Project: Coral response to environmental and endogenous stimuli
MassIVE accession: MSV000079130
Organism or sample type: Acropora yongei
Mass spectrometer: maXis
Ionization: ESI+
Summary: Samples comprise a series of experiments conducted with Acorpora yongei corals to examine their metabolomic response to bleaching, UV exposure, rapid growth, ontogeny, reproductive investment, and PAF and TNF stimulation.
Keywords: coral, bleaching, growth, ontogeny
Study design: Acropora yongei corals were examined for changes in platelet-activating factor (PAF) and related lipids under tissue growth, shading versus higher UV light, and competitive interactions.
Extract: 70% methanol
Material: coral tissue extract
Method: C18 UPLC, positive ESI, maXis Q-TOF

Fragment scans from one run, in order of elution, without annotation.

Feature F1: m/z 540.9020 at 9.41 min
strong (>30%): 200.9532
medium (5-30%): 135.0038 158.9632 475.2329 202.9467 147.0720 311.2832 132.9896 209.0795 291.1559 226.9518 268.9494 362.9160 272.0523

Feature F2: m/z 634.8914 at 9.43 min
strong (>30%): 226.9529
medium (5-30%): 158.9640 294.9368 363.9296 430.9185 571.8882 632.3439 223.1060 227.9483 412.0772 504.4466 123.9427 267.1285 336.9394

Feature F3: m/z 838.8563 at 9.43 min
strong (>30%): 226.9535 430.9156
medium (5-30%): 362.9258 294.9432 177.0921 478.1015 836.5381 836.2849 501.9555 556.8680 728.4412 135.0092 559.1292 614.9214

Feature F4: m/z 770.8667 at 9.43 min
strong (>30%): 226.9523 362.9271
medium (5-30%): 294.9372 413.2629 129.9880 241.0695 200.9673 383.8577 480.2928 158.9601 412.8532 740.7446 430.9167 362.8484

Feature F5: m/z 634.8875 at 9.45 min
strong (>30%): 226.9528
medium (5-30%): 158.9656 227.9578 294.9397 362.9334 246.9073 276.0887 278.1493 363.9370 337.9299 390.8529 123.0403 359.9048 294.8763

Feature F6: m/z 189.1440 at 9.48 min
strong (>30%): 134.0974 149.1180
medium (5-30%): 159.0882 135.0945 154.0778 131.0700 132.0790 158.0957 118.9618 150.1286 100.9585 148.1103 133.0873 174.1110

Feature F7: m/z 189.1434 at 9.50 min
strong (>30%): 134.0971 149.1184
medium (5-30%): 118.9745 159.0894 174.1219 135.1103 160.1160 108.9055 171.0860 107.0834 187.1238 161.1148 149.9868

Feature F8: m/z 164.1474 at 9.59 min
strong (>30%): 135.1041 134.0972 148.1105
medium (5-30%): 120.0799 149.1189 106.0658 121.0853 91.0498 123.1016 150.0892 136.1096 107.0836 124.0772 108.0846

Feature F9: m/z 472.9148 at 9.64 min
strong (>30%): 200.9520 471.3314
medium (5-30%): 158.9639 371.1772 134.9994 226.9512 471.2400 470.4756 198.9964 130.9868 405.3203 135.0526 458.3514 140.9626

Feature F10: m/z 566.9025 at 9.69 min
strong (>30%): 226.9512 158.9653
medium (5-30%): 227.9555 273.1422 116.9965 139.0339 430.9341 159.9700 294.9296 496.3060 263.1238 362.8615 90.9757 200.9493

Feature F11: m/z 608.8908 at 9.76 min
strong (>30%): 200.9540 226.9512
medium (5-30%): 404.9168 336.9277 268.9396 173.0760 184.8852 549.4016 181.0518 270.9813 593.4462 202.9638 423.2653 405.1531

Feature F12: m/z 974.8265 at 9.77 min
strong (>30%): 226.9539 430.9117 362.9283
medium (5-30%): 566.8915 498.9056 420.8857 431.9252 336.9278 770.8722 446.8998 158.9673 294.9426 478.0919 819.7166

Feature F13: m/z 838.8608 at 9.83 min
strong (>30%): 226.9530 430.9173 362.9333 498.9010
medium (5-30%): 363.9381 497.4189 498.3947 489.9176 566.8937 395.3349 200.9867 752.8112 228.9639 173.0786

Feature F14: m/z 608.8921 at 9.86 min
strong (>30%): 200.9533 226.9516
medium (5-30%): 270.9768 158.9642 336.9287 201.9544 585.8640 607.3773 268.9397 336.1466 406.9738 545.4252 310.9252 135.0032

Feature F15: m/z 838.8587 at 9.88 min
strong (>30%): 226.9528 430.9102 362.9256
medium (5-30%): 498.9076 158.9643 432.9209 767.5159 294.9362 151.1301 433.8655 619.4390 363.9333 518.8865 787.8447

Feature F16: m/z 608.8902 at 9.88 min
strong (>30%): 200.9540 336.9284 404.9115 226.9509
medium (5-30%): 270.9820 159.9655 132.9633 294.9340 540.8841 551.2875 472.9361 265.9606 201.9499 364.2744

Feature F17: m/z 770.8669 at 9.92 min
strong (>30%): 226.9514 362.9256
medium (5-30%): 430.9113 294.9406 227.9515 200.9556 158.9687 404.9206 341.1712 431.9290 304.9776 401.2288 414.2770 439.2296

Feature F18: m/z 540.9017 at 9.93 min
strong (>30%): 200.9531
medium (5-30%): 111.0827 226.9565 135.0050 158.9631 220.8993 219.0987 335.2458 239.9579 201.9499 237.0994 396.1939 510.7856 174.9451

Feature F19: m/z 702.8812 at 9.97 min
strong (>30%): 226.9520
medium (5-30%): 430.9151 158.9638 294.9397 362.9257 227.9573 566.8820 699.5709 670.4351 498.8948 233.8988 442.3091 107.9629 476.8786

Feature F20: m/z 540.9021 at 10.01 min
strong (>30%): 200.9538
medium (5-30%): 265.9680 135.0049 407.1825 158.9651 268.9689 294.9409 336.9327 262.1423 226.9481 201.9556 290.9521 485.2637 250.1510

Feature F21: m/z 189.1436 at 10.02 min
strong (>30%): 134.0968 149.1216
medium (5-30%): 160.1115 173.1085 148.1099 135.1029 159.0932 174.1240 121.0874 150.1202 174.1073 106.0750 92.0574 100.9706

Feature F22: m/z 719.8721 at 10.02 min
strong (>30%): 226.9525 310.9305 243.9400
medium (5-30%): 158.9655 242.9223 430.9315 362.9178 378.9187 294.9665 326.8848 329.2422 294.9429 582.8569 540.8425

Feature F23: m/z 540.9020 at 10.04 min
strong (>30%): 200.9538
medium (5-30%): 226.9532 135.0043 197.9748 361.1514 378.9172 158.9638 358.1772 136.0516 455.4217 181.0866 260.0810 327.1368 475.2286

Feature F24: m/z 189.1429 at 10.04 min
strong (>30%): 134.0962
medium (5-30%): 149.1190 145.0900 135.0990 101.9629 150.1239 185.0826 121.0855 132.0791 128.9648 144.0753 173.1048 143.0714 168.0803

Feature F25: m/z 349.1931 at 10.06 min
strong (>30%): 230.0608 251.2407 218.0507 215.0577 207.0923 180.1874 279.0884 227.0431

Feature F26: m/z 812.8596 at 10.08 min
strong (>30%): 472.8938 226.9533 540.9036 430.9105 362.9287
medium (5-30%): 676.8746 150.1326 608.8842 294.9629 474.9268 158.9641 745.4474 243.9404 536.8938

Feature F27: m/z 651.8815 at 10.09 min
strong (>30%): 226.9502 243.9398
medium (5-30%): 158.9660 244.9174 128.8594 245.0389 133.9880 244.9728 246.0805 464.7758 378.9109 135.0451 472.9029 393.2852

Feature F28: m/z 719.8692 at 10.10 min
strong (>30%): 226.9504
medium (5-30%): 158.9646 243.9473 294.9362 200.9507 378.9102 242.9266 540.8715 519.1237 609.8387 174.9361 111.1135 156.9308 275.1383

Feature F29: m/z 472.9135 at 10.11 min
strong (>30%): 200.9522 270.9817
medium (5-30%): 471.3381 310.9211 312.1505 192.0674 470.3292 136.0096 174.9527 273.8965 159.0403 337.9251 222.8882 226.9547

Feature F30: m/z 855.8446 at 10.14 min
strong (>30%): 226.9515
medium (5-30%): 446.8971 378.9102 379.9080 582.8994 702.8794 793.8267 447.8994 120.9846 243.9384 315.0441 242.9342 200.9498 430.9082

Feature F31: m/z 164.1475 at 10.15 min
strong (>30%): 135.1039 134.0962
medium (5-30%): 149.1177 106.0638 136.1079 148.1111 150.1251 107.0712 120.0809 105.0422 121.0882 93.0548 119.0593 91.0537

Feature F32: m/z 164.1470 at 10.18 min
strong (>30%): 135.1043 134.0970
medium (5-30%): 120.0808 149.1179 164.1447 148.1102 136.1104
weak (<5%): 146.0953 121.0900 122.0803 133.0862 118.0636 134.8797 147.0932

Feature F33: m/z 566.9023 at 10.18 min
strong (>30%): 226.9530 158.9649
medium (5-30%): 227.9561 210.0909 226.9865 228.9611 430.8742 150.1362 362.9390 427.2013 294.9514 357.8801 226.1033
weak (<5%): 107.9651

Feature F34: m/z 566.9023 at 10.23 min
strong (>30%): 226.9513 158.9647
medium (5-30%): 294.9362 159.9679 270.9699 228.9594 212.9850 167.0677 434.8814 227.9546
weak (<5%): 231.2520 340.3627 232.9894 310.3356

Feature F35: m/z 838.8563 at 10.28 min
strong (>30%): 226.9539 430.9144 362.9279 294.9388
medium (5-30%): 227.9537 566.8831 498.9113 760.8715 363.9333 488.8881 160.9641 379.9218 393.1937 689.7894

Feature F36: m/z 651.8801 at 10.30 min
strong (>30%): 226.9513 310.9135
medium (5-30%): 362.9321 519.2736 489.8880 200.9538 385.1927 242.9260 277.1516 135.0010 649.4334 243.9675 323.2832 234.2039

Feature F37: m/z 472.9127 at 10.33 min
strong (>30%): 200.9531 226.9545
medium (5-30%): 336.9263 197.9740 178.0923 336.9547 405.1827 201.9595 231.0142 471.3299 264.1514 266.2094 470.3838 280.9785

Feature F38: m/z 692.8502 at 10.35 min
strong (>30%): 226.9527 158.9675 336.9279
medium (5-30%): 353.9150 352.8948 216.9285 690.5568 422.8881 264.9337 294.1007 329.2387 135.0853 373.9593 351.9671

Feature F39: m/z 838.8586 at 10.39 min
strong (>30%): 430.9156 362.9286 226.9494
medium (5-30%): 158.9646 294.9429 498.9032 380.6964 633.3740 439.1534 227.9556 363.9317 464.8935 295.9390 379.9086

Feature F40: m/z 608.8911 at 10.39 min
strong (>30%): 200.9520 226.9536
medium (5-30%): 158.9628 336.9233 335.2704 270.9835 135.0060 360.2546 472.3682 201.9608 265.9575 138.0619 226.8662 294.9384

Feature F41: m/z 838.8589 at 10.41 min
strong (>30%): 430.9134 362.9272 226.9534
medium (5-30%): 294.9404 498.9025 566.9005 624.8589 265.9747 708.8647 443.9212 186.9962 158.9696 242.9299 540.9019

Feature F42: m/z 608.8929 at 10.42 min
strong (>30%): 336.9246 200.9516 404.9215
medium (5-30%): 226.9499 265.9609 337.9417 270.9771 470.9643 472.8619 125.1327 158.9675 558.8356 198.0096 583.8992

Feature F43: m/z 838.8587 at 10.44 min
strong (>30%): 430.9147 226.9529 362.9278
medium (5-30%): 498.9033 294.9403 566.8943 200.9638 431.9226 173.0782 540.9064 240.1271 352.8903 533.4480 359.3187

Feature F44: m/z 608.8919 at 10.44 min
strong (>30%): 200.9495
medium (5-30%): 336.9298 226.9541 129.9907 270.9687 606.4258 446.9116 371.2619 158.9639 363.1314 227.1932 283.2734 362.9305 197.9844

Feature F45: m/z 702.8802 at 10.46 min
strong (>30%): 226.9512 362.9298
medium (5-30%): 430.9174 158.9643 186.9989 421.9268 359.8585 296.9536 181.0864 294.9371 328.8952 257.0660 430.9599 227.9566

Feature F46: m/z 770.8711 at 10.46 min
strong (>30%): 226.9524 362.9256
medium (5-30%): 430.9163 294.9385 158.9685 200.9563 768.5134 623.3376 260.9511 496.4357 189.0155 295.9383 491.9408 352.8960

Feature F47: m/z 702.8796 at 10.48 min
strong (>30%): 226.9522
medium (5-30%): 362.9266 294.9385 158.9646 227.9550 430.9210 189.0595 295.9535
weak (<5%): 316.2007 403.9442 363.9289 581.5221 365.0269 700.5514

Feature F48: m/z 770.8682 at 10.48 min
strong (>30%): 226.9530 362.9258 430.9204 158.9622
medium (5-30%): 583.8809 294.9338 457.3306 505.8770 227.9659 498.9033 292.9142 405.3253 626.0295 431.9288

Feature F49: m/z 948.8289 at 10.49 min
strong (>30%): 226.9548 362.9261 430.9139 404.9251 498.8949
medium (5-30%): 610.9195 200.9508 406.9537 541.8289 702.9331 856.2915 336.9305 556.8575 676.8671

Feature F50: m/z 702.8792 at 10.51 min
strong (>30%): 226.9520
medium (5-30%): 294.9405 362.9287 158.9659 430.9153 227.9554 201.9608 397.1960 228.9574 294.8582 330.2354 513.9113
weak (<5%): 634.8727 335.2196

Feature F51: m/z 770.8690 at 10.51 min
strong (>30%): 226.9511 430.9124 362.9265
medium (5-30%): 294.9373 363.9320 158.9630 447.9006 226.8843 410.9290 570.8795 499.3484 709.5320 429.1395 455.0088

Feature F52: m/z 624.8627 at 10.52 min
strong (>30%): 226.9516 200.9521
medium (5-30%): 158.9643 489.9208 227.9557 216.9223 336.9304 129.9864 414.3288 294.9362 489.4140 219.1012 366.9100 221.0882

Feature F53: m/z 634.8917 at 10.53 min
strong (>30%): 226.9530
medium (5-30%): 158.9642 362.9316 294.9357 434.8950 298.8638 454.1483 585.3868
weak (<5%): 179.1421 298.9085 229.0180 632.3891 226.8008 498.9136

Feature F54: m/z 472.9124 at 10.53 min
strong (>30%): 200.9537
medium (5-30%): 270.9868 158.9588 265.9615 294.9362 196.1046 121.0591 471.1633 226.8817 470.4119 471.2540 337.9184 135.0037 226.9536

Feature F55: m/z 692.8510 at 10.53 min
strong (>30%): 226.9509 336.9335 216.9236 200.9513 158.9623
medium (5-30%): 691.1425 286.9635 338.1049 352.8898 129.9854 418.9605 220.1044 227.9575 413.2608

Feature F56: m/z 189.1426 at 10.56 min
strong (>30%): 134.0971 149.1208
medium (5-30%): 135.1034 148.1116 189.1399 161.1073 146.0937 174.1236 150.1225 107.0837 117.0658 160.1111 158.9301 134.9858

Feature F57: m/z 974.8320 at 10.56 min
strong (>30%): 430.9124 226.9514 566.8847 498.9021 634.8676
medium (5-30%): 158.9622 362.9246 702.8613 294.9394 637.5244 642.7913 609.8819 701.8081 431.9360

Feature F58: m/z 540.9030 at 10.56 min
strong (>30%): 200.9520
medium (5-30%): 135.0022 243.9326 129.9854 315.9175 505.2817 226.9537 227.9531 270.9734 457.2624 439.3171 140.9559 312.1686 340.1574

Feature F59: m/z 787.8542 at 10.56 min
strong (>30%): 226.9525 243.9401 244.9812 200.9543 294.9342 514.8894
medium (5-30%): 447.8977 362.9320 242.9204 310.9283 472.9231 175.0338 467.9763 129.9866

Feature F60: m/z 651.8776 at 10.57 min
strong (>30%): 226.9525 243.9418 311.9295 158.9646 227.9471
medium (5-30%): 200.9537 264.9401 425.1465 362.9424 378.9134 298.2929 183.2139 310.9033 563.1399

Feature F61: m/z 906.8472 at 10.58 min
strong (>30%): 498.9060 430.9135 226.9529 362.9256 566.8867 294.9372
medium (5-30%): 469.9210 634.8689 158.9660 702.8799 711.7826 722.9014 362.2904 702.5687

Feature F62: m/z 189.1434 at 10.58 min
strong (>30%): 134.0966
medium (5-30%): 149.1210 158.0932 146.0768 173.0811 159.0969 148.1127 174.1378 135.0990 150.1187 146.0960 175.1299 160.1108 110.0656

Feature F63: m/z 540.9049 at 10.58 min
strong (>30%): 200.9519 135.0043
medium (5-30%): 158.9657 270.9777 132.9862 201.9569 310.1569 483.4283 226.9533 174.9529 184.8877 203.0657 464.8773 285.1862

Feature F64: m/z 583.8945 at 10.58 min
strong (>30%): 226.9509 243.9479 158.9627
medium (5-30%): 242.9220 135.0043 310.9140 380.8137 200.9471 448.3311 573.8588 533.8210 298.9050 468.9496 177.0546

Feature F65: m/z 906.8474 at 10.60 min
strong (>30%): 226.9527 430.9148 362.9274 498.9041 566.8959
medium (5-30%): 634.8873 200.9506 431.9153 336.9360 567.8979 366.9033 363.9450 499.9129 846.8217

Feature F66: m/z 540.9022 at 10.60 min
strong (>30%): 200.9521 226.9505
medium (5-30%): 129.9876 197.9724 135.0075 538.2784 158.9603 268.9533 298.9163 269.9661 294.9348 136.1123 270.2408 336.9250

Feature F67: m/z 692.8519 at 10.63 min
strong (>30%): 226.9514 158.9664
medium (5-30%): 404.9213 216.9249 362.9255 227.9655 379.0184 106.9542 218.9156 270.9935 286.9044 690.4794 379.9140 592.8362

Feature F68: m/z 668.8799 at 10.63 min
strong (>30%): 226.9512 362.9344
medium (5-30%): 430.9084 472.2577 396.8943 279.0130 506.8271 362.2381 345.0535 418.4848 258.9848 349.2436 498.9022 158.9648

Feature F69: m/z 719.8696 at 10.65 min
strong (>30%): 226.9526 378.9059 488.9070 430.9203
medium (5-30%): 243.9429 446.9027 515.8909 310.9245 362.9253 135.0056 158.9600 647.5522 216.9181 225.2476

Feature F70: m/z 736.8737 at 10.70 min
strong (>30%): 226.9494 362.9299
medium (5-30%): 243.9446 430.9203 270.9737 158.9643 294.9301 298.9080 572.8574 506.8523 397.8785 577.4009 391.9187 197.7660

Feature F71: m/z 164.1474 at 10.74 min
strong (>30%): 134.0978 135.1052 148.1114
medium (5-30%): 149.1200 120.0818 164.1443 136.1063 93.0437 106.0662 150.1294 122.0996 119.0729 147.0820 148.0127

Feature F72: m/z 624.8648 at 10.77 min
strong (>30%): 226.9535 216.9208
medium (5-30%): 158.9624 362.9273 200.9507 134.9998 218.9177 294.9233 354.8929 227.9532 119.0096 352.9004 301.2046 404.9110

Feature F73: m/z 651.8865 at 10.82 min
strong (>30%): 226.9518 158.9649
medium (5-30%): 174.9528 243.9445 242.9354 495.1994 311.9207 628.4261 197.9593 218.9129 397.2439 307.1115 255.9377 137.0561

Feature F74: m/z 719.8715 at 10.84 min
strong (>30%): 226.9540 362.9207 311.9263
medium (5-30%): 378.9200 242.9263 447.9058 243.9479 383.1428 158.9687 439.0491 174.9473 353.1021 651.5280 422.9161

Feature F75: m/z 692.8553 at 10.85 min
strong (>30%): 226.9495 352.8993 540.8844
medium (5-30%): 430.9353 362.9254 420.8815 227.9586 422.8795 216.9273 336.9240 404.9297 294.9469 352.9273 472.1692

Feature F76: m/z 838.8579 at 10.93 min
strong (>30%): 430.9137 226.9506 362.9264
medium (5-30%): 498.9044 431.9124 634.8622 363.9296 158.9628 200.9523 566.8890 294.9402 432.8493 216.9295 835.6363

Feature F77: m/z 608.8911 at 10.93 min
strong (>30%): 200.9517
medium (5-30%): 226.9536 129.9874 336.9269 606.3477 509.1438 149.0135 269.9619 159.9675 449.9285 252.1720 266.9874 606.4888 265.9638

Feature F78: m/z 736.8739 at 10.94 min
strong (>30%): 226.9531 396.8982 158.9618 362.9266
medium (5-30%): 270.9825 430.9160 432.9280 427.2125 300.1442 124.0418 395.9274 532.9464 265.9575 411.1667

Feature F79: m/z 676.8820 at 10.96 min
strong (>30%): 200.9523 226.9502
medium (5-30%): 270.9761 336.9278 266.9587 583.8708 611.4750 339.0899 265.9678 266.9847 404.9195 478.8359 437.1921 534.4694

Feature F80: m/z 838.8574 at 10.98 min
strong (>30%): 226.9534 362.9299 430.9177 498.9020
medium (5-30%): 294.9379 566.8914 158.9668 431.9260 432.9299 499.9054 173.0740 567.9128 227.9570 655.8319

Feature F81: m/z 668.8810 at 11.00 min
strong (>30%): 226.9535 362.9326
medium (5-30%): 498.8982 430.9154 465.2085 311.3046 325.1317 336.9279 420.8779 343.1264 318.2498 530.9520 376.3188 464.9038

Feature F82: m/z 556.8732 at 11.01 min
strong (>30%): 226.9529 200.9503 158.9649 216.9267
medium (5-30%): 218.9178 222.9097 298.9216 554.8828 164.9424 201.0772 129.9879 227.9444 488.1489 162.9446

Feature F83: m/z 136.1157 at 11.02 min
strong (>30%): 121.0889 120.0813 136.1122
medium (5-30%): 106.0663 134.0955 122.0903 91.0577 107.0710
weak (<5%): 123.0943 119.0732 118.0648 92.0582 104.0493 108.0760

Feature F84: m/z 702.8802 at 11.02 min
strong (>30%): 226.9532
medium (5-30%): 362.9272 294.9370 227.9548 158.9633 363.9260 430.9175
weak (<5%): 333.1355 420.0284 556.3126 300.9005 515.4739 352.8374 488.8914

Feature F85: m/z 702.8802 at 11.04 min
strong (>30%): 226.9513
medium (5-30%): 158.9651 362.9237 430.9126 294.9372 227.9564 218.9185
weak (<5%): 226.9171 228.9512 498.8973 433.0731 582.8651 573.8767 244.9650

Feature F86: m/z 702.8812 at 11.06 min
strong (>30%): 226.9511 362.9266
medium (5-30%): 158.9635 294.9397 430.9162 227.9565 363.9287
weak (<5%): 498.9014 516.8819 431.0613 475.2604 479.1993 299.0101 301.2028

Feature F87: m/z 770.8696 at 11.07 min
strong (>30%): 226.9509 430.9105 362.9248 294.9387
medium (5-30%): 363.9357 498.9028 566.8864 227.9544 431.9261 364.9298 158.9661 200.9432 258.1381 362.9745

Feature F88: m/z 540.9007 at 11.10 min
strong (>30%): 200.9522 226.9508 158.9640
medium (5-30%): 539.3474 202.9569 266.9606 538.7958 111.0045 362.9252 198.9593 538.5695 135.0036 154.9676 298.9276

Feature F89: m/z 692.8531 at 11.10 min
strong (>30%): 226.9522 216.9212 158.9611
medium (5-30%): 420.8936 140.9598 462.3980 352.8985 135.0036 394.2570 353.9141 542.8408 355.9264 558.5275 200.9548

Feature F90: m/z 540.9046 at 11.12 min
strong (>30%): 200.9520
medium (5-30%): 538.5937 90.9720 496.4303 295.0117 132.9860 135.0033 351.1785 158.9635 201.9585 270.9710 134.0183 243.9380 409.2680

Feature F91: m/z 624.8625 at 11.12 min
strong (>30%): 226.9514 216.9208
medium (5-30%): 158.9634 200.9506 373.2348 479.8498 134.9900 135.0247 224.9397 217.9212 268.9452 362.9185 423.1859 297.2446
